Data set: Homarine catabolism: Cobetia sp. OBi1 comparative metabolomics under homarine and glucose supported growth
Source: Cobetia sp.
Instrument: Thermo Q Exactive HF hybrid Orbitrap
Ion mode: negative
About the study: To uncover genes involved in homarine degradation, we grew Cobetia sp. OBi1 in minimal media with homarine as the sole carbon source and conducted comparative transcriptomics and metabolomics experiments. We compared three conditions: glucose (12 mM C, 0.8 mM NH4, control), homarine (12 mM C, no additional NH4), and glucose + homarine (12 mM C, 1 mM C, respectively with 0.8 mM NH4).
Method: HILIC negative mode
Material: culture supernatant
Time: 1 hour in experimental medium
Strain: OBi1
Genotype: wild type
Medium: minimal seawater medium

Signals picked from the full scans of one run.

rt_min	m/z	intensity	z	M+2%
11.59	216.922	6.4e4	-	-
11.60	370.870	1.3e5	-	-
11.60	61.002	1.2e5	-	-
11.60	181.014	1.0e5	-	-
11.62	133.051	4.1e5	-	-
11.62	175.062	2.8e5	-	-
11.62	116.025	2.2e5	-	-
11.62	187.062	1.6e5	-	-
11.62	76.987	1.6e5	-	-
11.62	341.110	1.5e5	-	-
11.62	225.089	1.4e5	-	-
11.62	185.083	1.3e5	-	-
11.62	183.067	1.2e5	-	-
11.62	210.079	1.2e5	-	-
11.62	243.100	1.2e5	-	-
11.62	89.013	1.1e5	-	-
11.62	164.046	1.1e5	-	-
11.62	156.056	1.1e5	-	-
11.62	166.062	1.1e5	-	-
11.62	191.057	6.2e4	-	-
11.62	152.035	6.0e4	-	-
11.64	122.035	3.6e5	-	-
11.64	110.035	3.3e5	-	-
11.64	111.055	3.3e5	-	-
11.64	140.046	1.6e5	-	-
11.64	216.089	1.6e5	-	-
11.64	165.078	1.4e5	-	-
11.64	72.992	1.0e5	-	-
11.64	110.043	9.1e4	-	-
11.64	158.072	7.5e4	-	-
11.64	188.057	6.5e4	-	-
11.65	336.899	1.8e5	-	-
11.68	160.062	1.1e5	-	-
11.72	121.043	4.8e5	-	-
11.72	69.008	2.4e5	-	-
11.72	108.056	1.6e5	-	-
11.72	84.019	1.4e5	-	-
11.72	96.008	1.3e5	-	-
11.72	150.030	1.1e5	-	-
11.72	202.018	1.0e5	-	-
11.72	82.960	9.7e4	-	-
11.73	141.000	3.3e5	-	-
11.73	84.008	2.6e5	-	-
11.73	112.998	2.2e5	-	-
11.73	93.019	1.4e5	-	-
11.73	68.024	9.3e4	-	-
11.73	114.935	7.0e4	-	-
11.75	210.060	4.4e5	-	-
11.75	148.112	1.3e5	-	-
11.75	109.941	6.5e4	-	-
11.76	358.882	8.9e4	-	-
11.78	152.035	9.5e4	-	-
11.79	122.035	3.5e5	-	-
11.79	138.067	3.0e5	-	-
11.79	100.003	1.0e5	-	-
11.79	164.046	9.7e4	-	-
11.79	134.972	7.1e4	-	-
11.81	61.998	2.6e5	-	-
11.81	61.017	1.3e5	-	-
11.81	139.051	1.1e5	-	-
11.81	63.961	1.0e5	-	-
11.81	135.067	9.6e4	-	-
11.81	135.030	9.1e4	-	-
11.82	61.036	1.1e5	-	-
11.82	93.019	1.1e5	-	-
11.82	99.008	9.0e4	-	-
11.82	166.957	6.9e4	-	-
11.84	147.029	1.8e5	-	-
11.84	157.011	1.6e5	-	-
11.84	227.125	1.3e5	-	-
11.84	199.018	1.2e5	-	-
11.84	165.078	1.0e5	-	-
11.84	195.906	9.2e4	-	-
11.87	173.011	8.7e4	-	-
11.87	172.019	7.0e4	-	-
11.89	71.013	7.8e4	-	-
11.89	255.100	7.8e4	-	-
11.89	123.997	5.5e4	-	-
11.90	192.998	1.4e5	-	-
11.90	286.913	9.4e4	-	-
11.90	117.091	8.1e4	-	-
11.92	77.054	3.8e5	-	-
11.92	120.037	1.5e5	-	-
11.92	102.027	1.2e5	-	-
11.92	249.970	9.7e4	-	-
11.92	196.063	8.7e4	-	-
11.92	239.105	6.7e4	-	-
11.92	191.057	5.6e4	-	-
11.92	123.928	5.5e4	-	-
11.94	66.009	4.5e5	-	-
11.94	117.018	4.5e5	-	-
11.94	122.035	4.3e5	-	-
11.94	108.019	3.3e5	-	-
11.94	149.046	2.9e5	-	-
11.94	76.003	2.0e5	-	-
11.94	111.019	1.5e5	-	-
11.94	170.009	1.5e5	-	-
11.94	76.987	1.3e5	-	-
11.94	161.083	1.3e5	-	-
11.94	140.046	1.2e5	-	-
